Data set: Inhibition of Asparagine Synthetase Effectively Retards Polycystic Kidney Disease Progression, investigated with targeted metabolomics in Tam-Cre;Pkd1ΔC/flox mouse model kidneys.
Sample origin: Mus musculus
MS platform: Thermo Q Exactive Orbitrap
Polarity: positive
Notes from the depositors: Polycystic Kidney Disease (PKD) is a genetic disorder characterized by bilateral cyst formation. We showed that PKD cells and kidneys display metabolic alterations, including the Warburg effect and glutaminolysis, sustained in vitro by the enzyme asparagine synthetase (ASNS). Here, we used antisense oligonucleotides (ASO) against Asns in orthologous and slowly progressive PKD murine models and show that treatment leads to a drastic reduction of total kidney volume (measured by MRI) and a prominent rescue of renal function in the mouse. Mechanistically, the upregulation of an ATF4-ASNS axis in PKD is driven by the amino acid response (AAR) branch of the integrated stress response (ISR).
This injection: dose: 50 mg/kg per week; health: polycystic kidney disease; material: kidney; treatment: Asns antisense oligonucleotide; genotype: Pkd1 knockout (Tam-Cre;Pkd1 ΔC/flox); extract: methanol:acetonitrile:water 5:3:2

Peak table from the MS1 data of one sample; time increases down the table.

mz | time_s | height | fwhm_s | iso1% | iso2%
810.031 | 121 | 5.5e4 | 2 | - | -
735.573 | 121 | 1.6e6 | 15 | - | -
830.570 | 121 | 9.2e5 | 12 | 50 | -
414.321 | 121 | 8.2e5 | 2 | 27 | -
756.554 | 121 | 6.9e5 | 12 | 49 | -
423.289 | 121 | 5.6e5 | 1 | 18 | -
811.669 | 121 | 5.0e5 | 12 | - | -
244.137 | 121 | 4.8e5 | 2 | - | -
399.764 | 121 | 4.7e5 | 8 | - | -
223.988 | 121 | 4.6e5 | 23 | - | -
78.175 | 121 | 4.2e5 | 11 | - | -
345.206 | 121 | 3.0e5 | 1 | - | -
78.287 | 121 | 1.7e5 | 11 | - | -
409.724 | 121 | 1.3e5 | 5 | - | -
420.764 | 121 | 1.3e5 | 7 | - | -
87.177 | 121 | 1.1e5 | 3 | - | -
858.601 | 121 | 1.1e5 | 8 | - | -
526.314 | 121 | 1.0e5 | 12 | - | -
213.110 | 121 | 8.9e4 | 3 | - | -
726.561 | 121 | 8.4e4 | 12 | - | -
748.613 | 121 | 7.4e4 | 12 | - | -
797.529 | 121 | 6.5e4 | 2 | - | -
276.269 | 122 | 5.8e5 | 1 | - | -
86.953 | 122 | 5.1e5 | 6 | - | -
394.295 | 122 | 4.1e5 | 2 | - | -
815.577 | 122 | 2.6e5 | 15 | - | -
258.206 | 122 | 2.6e5 | 1 | - | -
412.306 | 122 | 2.6e5 | 1 | - | -
690.563 | 122 | 2.3e5 | 9 | - | -
272.295 | 122 | 2.0e5 | 1 | - | -
330.246 | 122 | 1.8e5 | 1 | - | -
84.510 | 122 | 1.5e5 | 1 | - | -
730.539 | 122 | 1.5e5 | 11 | - | -
770.561 | 122 | 1.4e5 | 15 | - | -
286.274 | 122 | 1.3e5 | 1 | - | -
359.149 | 122 | 1.2e5 | 1 | - | -
89.843 | 122 | 1.2e5 | 14 | - | -
729.591 | 122 | 8.6e4 | 3 | - | -
377.228 | 122 | 8.1e4 | 10 | - | -
213.149 | 122 | 7.6e4 | 3 | - | -
69.045 | 122 | 6.6e4 | 1 | - | -
81.731 | 122 | 6.4e4 | 13 | - | -
243.159 | 122 | 5.9e4 | 1 | - | -
240.232 | 122 | 5.5e5 | 2 | 19 | -
214.180 | 122 | 3.6e5 | 2 | - | -
186.981 | 122 | 3.5e5 | 11 | - | -
112.520 | 122 | 3.0e5 | 2 | - | -
365.277 | 122 | 2.0e5 | 1 | - | -
442.337 | 122 | 1.7e5 | 1 | - | -
731.607 | 122 | 1.6e5 | 10 | - | -
240.196 | 122 | 1.4e5 | 1 | - | -
447.293 | 122 | 1.2e5 | 1 | - | -
492.816 | 122 | 1.2e5 | 2 | - | -
422.732 | 122 | 1.1e5 | 3 | - | -
535.838 | 122 | 9.5e4 | 3 | - | -
779.578 | 122 | 5.7e4 | 2 | - | -
99.512 | 122 | 1.5e6 | 2 | - | -
131.534 | 122 | 1.1e6 | 11 | - | -
184.986 | 122 | 8.0e5 | 12 | - | -
90.507 | 122 | 6.6e5 | 2 | - | -
494.812 | 122 | 5.9e5 | 3 | 13 | -
139.988 | 122 | 4.8e5 | 11 | - | -
781.557 | 122 | 3.6e5 | 14 | - | -
431.249 | 122 | 3.5e5 | 7 | 33 | -
742.539 | 122 | 3.4e5 | 15 | - | -
207.018 | 122 | 2.8e5 | 12 | - | -
228.269 | 122 | 2.8e5 | 2 | - | -
141.983 | 122 | 2.1e5 | 11 | - | -
227.164 | 122 | 2.0e5 | 2 | - | -
317.196 | 122 | 1.8e5 | 1 | - | -
512.822 | 122 | 1.5e5 | 3 | - | -
209.154 | 122 | 1.4e5 | 1 | - | -
424.759 | 122 | 1.3e5 | 4 | 48 | -
299.184 | 122 | 1.3e5 | 4 | - | -
546.283 | 122 | 1.1e5 | 7 | - | -
438.298 | 122 | 1.0e5 | 2 | - | -
425.311 | 122 | 9.5e4 | 1 | - | -
125.096 | 122 | 9.3e4 | 2 | - | -
384.325 | 122 | 8.7e4 | 2 | - | -
99.081 | 122 | 8.5e4 | 2 | - | -
391.243 | 122 | 8.4e4 | 7 | - | -
409.743 | 122 | 7.5e4 | 4 | - | -
419.749 | 122 | 7.1e4 | 7 | - | -
295.227 | 123 | 1.1e6 | 2 | 20 | -
186.131 | 123 | 3.5e5 | 9 | - | -
544.339 | 123 | 2.8e5 | 3 | 38 | -
725.532 | 123 | 2.5e5 | 15 | - | -
288.641 | 123 | 1.3e5 | 1 | - | -
303.884 | 123 | 1.0e5 | 1 | - | -
358.295 | 123 | 8.2e4 | 1 | - | -
786.507 | 123 | 7.9e4 | 9 | 73 | -
155.994 | 123 | 5.6e4 | 4 | - | -
440.337 | 123 | 8.6e5 | 2 | 28 | -
313.237 | 123 | 5.4e5 | 2 | 21 | -
318.300 | 123 | 3.9e5 | 2 | - | -
320.295 | 123 | 3.4e5 | 1 | - | -
124.087 | 123 | 3.0e5 | 5 | - | -
213.601 | 123 | 1.8e5 | 1 | - | -
759.636 | 123 | 1.4e5 | 12 | 64 | -
466.329 | 123 | 1.3e5 | 2 | - | -
